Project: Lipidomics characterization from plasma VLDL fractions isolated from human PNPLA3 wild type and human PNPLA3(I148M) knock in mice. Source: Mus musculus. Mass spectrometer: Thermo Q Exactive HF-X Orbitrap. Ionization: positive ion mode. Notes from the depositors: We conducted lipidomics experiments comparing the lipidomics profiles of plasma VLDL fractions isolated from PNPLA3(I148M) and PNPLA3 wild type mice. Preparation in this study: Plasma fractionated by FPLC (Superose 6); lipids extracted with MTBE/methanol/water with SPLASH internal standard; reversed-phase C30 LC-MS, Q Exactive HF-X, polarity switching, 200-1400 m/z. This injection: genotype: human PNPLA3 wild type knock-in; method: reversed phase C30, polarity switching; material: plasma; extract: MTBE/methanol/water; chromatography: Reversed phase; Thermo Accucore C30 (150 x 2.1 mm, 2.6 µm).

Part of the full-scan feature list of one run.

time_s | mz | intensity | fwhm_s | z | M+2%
876 | 408.3325 | 1.1e5 | 19 | - | -
876 | 520.3331 | 1.1e5 | 7 | - | -
876 | 222.1348 | 1.1e5 | 18 | - | -
877 | 808.5833 | 3.9e5 | 11 | - | -
877 | 251.1252 | 1.4e5 | 15 | - | -
877 | 240.1899 | 1.2e5 | 24 | - | -
877 | 814.7159 | 1.2e5 | 6 | - | -
877 | 263.1866 | 1.1e5 | 27 | - | -
878 | 364.3054 | 1.2e5 | 26 | - | -
878 | 432.2382 | 1.0e5 | 4 | - | -
878 | 475.4624 | 1.0e5 | 12 | - | -
879 | 768.5545 | 5.1e5 | 7 | 1 | -
880 | 393.3342 | 1.5e5 | 84 | - | -
880 | 270.1559 | 1.3e5 | 31 | - | -
880 | 292.0144 | 1.1e5 | 13 | - | -
880 | 476.3068 | 1.1e5 | 18 | - | -
881 | 625.5773 | 1.6e5 | 11 | - | -
881 | 343.2244 | 1.4e5 | 63 | - | -
881 | 723.5140 | 1.2e5 | 34 | - | -
881 | 546.2857 | 1.1e5 | 17 | - | -
881 | 343.0450 | 1.0e5 | 14 | - | -
882 | 732.5474 | 1.7e5 | 233 | - | -
882 | 717.6143 | 1.6e5 | 82 | - | -
883 | 647.5591 | 3.1e5 | 12 | 1 | -
883 | 560.5251 | 2.2e5 | 18 | - | -
883 | 542.4265 | 1.2e5 | 23 | - | -
883 | 684.5573 | 3.2e5 | 7 | 1 | -
883 | 487.3611 | 1.1e5 | 17 | - | -
885 | 275.2775 | 1.3e5 | 11 | - | -
885 | 258.1561 | 1.1e5 | 17 | - | -
886 | 246.1206 | 1.1e5 | 26 | - | -
886 | 335.2554 | 1.1e5 | 11 | - | -
888 | 240.1706 | 1.3e5 | 12 | - | -
888 | 248.0454 | 1.2e5 | 19 | - | -
888 | 605.5988 | 1.2e5 | 15 | - | -
888 | 430.3643 | 1.2e5 | 33 | - | -
888 | 306.0313 | 1.1e5 | 11 | - | -
888 | 668.6184 | 1.1e5 | 15 | - | -
890 | 595.5237 | 1.2e5 | 11 | - | -
890 | 211.1441 | 1.0e5 | 19 | - | -
891 | 235.1915 | 1.4e5 | 49 | - | -
891 | 339.2140 | 1.3e5 | 24 | - | -
891 | 381.3405 | 1.1e5 | 16 | - | -
891 | 207.1493 | 1.1e5 | 11 | - | -
892 | 330.0314 | 1.1e5 | 33 | - | -
893 | 758.5692 | 1.2e5 | 26 | - | -
893 | 219.0859 | 1.0e5 | 8 | - | -
894 | 744.5544 | 3.2e5 | 12 | 1 | -
894 | 532.5304 | 1.7e5 | 34 | - | -
895 | 429.3189 | 1.3e5 | 38 | - | -
896 | 372.2801 | 1.2e5 | 10 | - | -
897 | 645.4988 | 1.4e5 | 38 | - | -
897 | 227.2118 | 1.1e5 | 5 | - | -
898 | 267.1930 | 1.2e5 | 60 | - | -
898 | 266.1385 | 1.1e5 | 8 | - | -
898 | 221.1013 | 1.0e5 | 13 | - | -
899 | 216.1595 | 1.3e5 | 20 | - | -
899 | 496.3850 | 1.2e5 | 39 | - | -
900 | 291.2537 | 1.4e5 | 65 | - | -
900 | 774.6015 | 1.4e5 | 14 | - | -
900 | 811.2492 | 1.3e5 | 4 | - | -
900 | 790.5890 | 1.3e5 | 26 | - | -
900 | 302.2337 | 1.3e5 | 73 | - | -
900 | 293.2087 | 1.2e5 | 54 | - | -
900 | 294.2278 | 1.1e5 | 29 | - | -
900 | 344.0471 | 1.0e5 | 20 | - | -
901 | 785.2331 | 3.7e5 | 7 | 1 | 63
901 | 405.1255 | 1.9e5 | 129 | - | -
901 | 327.2017 | 1.1e5 | 9 | - | -
901 | 256.1907 | 1.1e5 | 39 | - | -
901 | 494.4762 | 1.0e5 | 8 | - | -
902 | 836.6167 | 1.5e5 | 7 | - | -
902 | 321.2643 | 1.1e5 | 13 | - | -
903 | 343.1540 | 1.7e5 | 298 | - | -
903 | 429.3188 | 1.2e5 | 19 | - | -
903 | 279.1575 | 1.2e5 | 99 | - | -
903 | 668.6188 | 1.2e5 | 13 | - | -
903 | 335.2192 | 1.1e5 | 33 | - | -
903 | 302.3053 | 1.1e5 | 38 | - | -
903 | 224.9194 | 1.0e5 | 14 | - | -
903 | 230.1752 | 1.0e5 | 14 | - | -
904 | 776.5607 | 1.4e5 | 5 | - | -
904 | 343.0449 | 1.0e5 | 18 | - | -
905 | 275.1171 | 1.3e5 | 16 | - | -
906 | 268.1021 | 1.4e5 | 87 | - | -
906 | 240.1705 | 1.0e5 | 27 | - | -
906 | 270.1559 | 1.2e5 | 10 | - | -
906 | 747.5666 | 1.0e5 | 18 | - | -
907 | 240.1530 | 1.3e5 | 136 | - | -
907 | 240.1810 | 1.1e5 | 9 | - | -
907 | 432.2383 | 1.0e5 | 8 | - | -
907 | 574.5410 | 1.0e5 | 7 | - | -
910 | 660.5567 | 1.9e5 | 6 | - | -
910 | 595.5239 | 1.1e5 | 13 | - | -
911 | 249.1462 | 1.2e5 | 28 | - | -
913 | 271.1765 | 1.2e5 | 51 | - | -
914 | 824.6171 | 1.4e5 | 10 | - | -
914 | 309.1673 | 1.0e5 | 17 | - | -
915 | 216.1457 | 1.2e5 | 66 | - | -
916 | 746.6062 | 1.7e5 | 15 | - | -
